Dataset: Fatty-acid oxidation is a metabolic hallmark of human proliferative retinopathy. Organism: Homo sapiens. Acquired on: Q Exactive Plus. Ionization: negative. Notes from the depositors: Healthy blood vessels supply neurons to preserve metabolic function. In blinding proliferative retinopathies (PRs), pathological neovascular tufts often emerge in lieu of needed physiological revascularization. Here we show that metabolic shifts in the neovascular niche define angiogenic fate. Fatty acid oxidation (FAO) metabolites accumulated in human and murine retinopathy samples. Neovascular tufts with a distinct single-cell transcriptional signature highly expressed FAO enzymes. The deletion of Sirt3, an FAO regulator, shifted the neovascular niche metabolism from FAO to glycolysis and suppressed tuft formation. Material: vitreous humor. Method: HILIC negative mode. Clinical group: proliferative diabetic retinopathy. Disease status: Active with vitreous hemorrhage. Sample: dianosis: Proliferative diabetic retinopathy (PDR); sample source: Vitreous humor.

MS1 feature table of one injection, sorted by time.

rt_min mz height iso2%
4.73 181.037 3.7e5 -
4.73 233.924 1.5e5 -
4.73 246.995 1.5e5 -
4.73 267.072 1.3e5 -
4.73 163.025 1.3e5 -
4.74 108.996 1.5e6 -
4.74 129.019 4.8e5 -
4.74 116.037 1.4e5 -
4.74 120.415 1.3e5 -
4.74 108.996 1.4e6 -
4.74 76.970 1.0e6 -
4.74 71.014 4.4e5 -
4.74 105.019 2.8e5 -
4.74 182.028 2.7e5 -
4.74 193.036 2.7e5 -
4.74 311.071 2.3e5 -
4.75 98.972 1.2e6 -
4.75 232.925 9.8e5 -
4.75 174.993 2.6e5 -
4.75 292.946 1.7e5 -
4.75 249.038 1.5e5 -
4.75 234.921 1.4e5 -
4.75 135.030 1.4e6 -
4.75 175.017 9.1e5 -
4.75 191.020 4.4e5 -
4.75 246.981 4.0e5 -
4.75 189.008 2.2e5 -
4.75 328.985 1.8e5 -
4.76 122.022 3.1e5 -
4.76 85.029 2.7e5 -
4.76 286.974 1.5e5 -
4.76 103.004 1.3e5 -
4.76 100.969 1.3e5 -
4.77 204.971 2.5e5 -
4.77 178.945 1.8e5 -
4.77 176.949 1.5e6 -
4.77 71.014 5.1e5 -
4.77 287.052 3.3e5 -
4.77 97.976 3.1e5 -
4.77 208.935 1.4e5 -
4.77 156.997 8.0e5 -
4.77 78.966 4.8e5 -
4.77 110.992 4.4e5 -
4.77 156.944 3.1e5 -
4.77 111.020 2.7e5 -
4.77 190.965 2.2e5 -
4.77 158.993 1.4e5 -
4.77 177.949 1.3e5 -
4.78 188.970 1.3e6 -
4.78 175.953 4.4e5 -
4.78 99.971 1.8e5 -
4.78 189.969 1.5e5 -
4.78 198.990 1.7e5 -
4.79 287.043 4.3e5 -
4.79 255.016 3.9e5 -
4.79 155.947 3.0e5 -
4.79 141.007 1.6e5 -
4.79 129.019 8.0e5 -
4.79 142.999 6.6e5 -
4.79 71.014 5.9e5 -
4.80 293.789 1.5e5 -
4.80 151.026 4.2e5 -
4.80 301.096 2.1e5 -
4.81 85.029 2.8e5 -
4.81 222.998 2.5e5 -
4.81 188.978 1.5e5 -
4.81 267.036 2.2e5 -
4.81 157.033 1.9e5 -
4.81 272.089 1.7e5 -
4.82 175.010 2.1e5 -
4.82 141.026 2.0e5 -
4.82 291.007 1.3e5 -
4.83 257.046 3.6e5 -
4.83 492.286 1.6e5 -
4.83 141.011 7.6e5 -
4.83 537.343 3.7e5 -
4.83 220.065 3.1e5 -
4.83 192.070 2.8e5 -
4.83 449.291 2.5e5 -
4.83 214.079 1.7e5 -
4.83 121.030 1.6e5 -
4.84 200.989 1.0e6 -
4.84 468.286 3.4e5 -
4.84 299.063 2.7e5 -
4.84 291.102 2.2e5 -
4.84 267.091 2.0e5 -
4.84 123.012 1.6e5 -
4.84 635.361 1.3e5 -
4.84 209.074 1.7e5 -
4.84 463.307 1.5e5 -
4.84 175.012 3.4e5 -
4.84 459.312 1.9e5 -
4.84 146.898 1.4e5 -
4.84 201.989 1.4e5 -
4.85 175.017 1.5e6 -
4.85 214.082 2.4e5 -
4.86 158.912 1.0e6 -
4.86 175.060 2.4e5 -
4.86 257.070 2.4e5 -
4.86 141.007 1.5e5 -
4.86 199.171 1.4e5 -
4.86 155.002 1.2e6 -
4.86 306.027 2.3e5 -
4.86 209.004 1.4e5 -
4.87 174.017 7.7e5 -
4.87 212.065 3.7e5 -
4.87 525.344 2.4e5 -
4.87 141.011 7.3e5 -
4.87 85.029 3.8e5 -
4.87 141.026 1.9e5 -
4.88 190.036 1.5e6 -
4.88 160.912 1.1e6 -
4.88 142.999 6.7e5 -
4.88 102.020 6.6e5 -
4.88 361.013 3.9e5 -
4.88 73.029 2.6e5 -
4.88 299.117 2.4e5 -
4.88 72.993 1.8e5 -
4.88 469.030 1.5e5 -
4.88 358.946 1.3e5 -
4.88 129.019 1.1e6 -
4.88 257.028 9.6e5 -
4.88 131.035 1.5e5 -
4.88 83.014 2.0e5 -
4.89 141.028 1.4e5 -
4.89 191.039 1.4e5 -
4.89 373.039 1.9e5 -
4.90 147.030 5.7e5 -
4.90 85.029 4.6e5 -
4.90 90.986 2.3e5 -
4.90 267.017 1.4e5 -
4.90 171.028 1.3e5 -
4.90 108.996 1.4e6 -
4.90 71.014 7.7e5 -
4.90 112.988 6.7e5 -
4.90 197.007 3.7e5 -
4.90 253.002 3.5e5 -
4.90 205.036 3.2e5 -
4.90 339.031 2.2e5 -
4.90 234.992 1.9e5 -
4.90 233.030 1.8e5 -
4.91 102.020 7.7e5 -
4.91 111.009 4.7e5 -
4.91 383.102 2.0e5 -
4.92 369.086 5.1e5 -
4.92 85.029 3.5e5 -
4.92 117.008 2.1e5 -
4.92 118.015 1.4e5 -
4.93 88.012 2.0e5 -
4.93 175.060 2.4e5 -
4.94 129.019 8.6e5 -
4.94 175.018 1.2e6 -
4.94 130.087 1.8e5 -
4.95 183.188 1.6e5 -
4.95 117.001 3.3e5 -
4.95 83.014 1.8e5 -
4.95 214.082 2.6e5 -
4.95 383.120 1.6e5 -
4.95 451.308 1.4e5 -
4.96 127.001 1.7e6 -
4.96 85.029 3.2e5 -
4.96 495.304 1.4e5 -
4.96 187.973 7.8e5 -
4.96 71.014 6.4e5 -
4.96 202.987 1.5e5 -
4.97 119.017 1.0e6 -
4.97 157.123 3.2e5 -
4.97 175.050 3.0e5 -
4.97 174.059 2.1e5 -
4.97 214.079 1.7e5 -
4.97 309.083 1.5e5 -
4.97 179.038 1.3e5 -
4.97 141.008 1.4e5 -
4.97 201.989 1.3e5 -
4.98 263.107 1.5e5 -
4.98 175.019 7.8e5 -
4.98 212.065 3.6e5 -
4.98 291.102 1.6e5 -
4.98 211.010 1.9e5 -
4.99 99.006 1.6e6 -
4.99 108.996 1.5e6 -
4.99 225.080 4.0e5 -
4.99 351.094 2.8e5 -
4.99 205.054 2.4e5 -
4.99 169.018 2.3e5 -
4.99 271.085 1.7e6 -
4.99 177.040 1.4e6 -
4.99 211.065 5.7e5 -
4.99 253.075 4.8e5 -
4.99 494.302 4.6e5 -
4.99 194.053 4.4e5 -
4.99 286.105 2.4e5 -
4.99 188.978 1.2e5 -
5.00 142.998 2.6e5 -
5.00 246.995 2.0e5 -
5.00 365.110 1.8e5 -
5.00 235.064 1.5e5 -
5.00 175.053 1.4e5 -
5.00 141.029 1.4e5 -
5.00 120.415 1.5e5 -
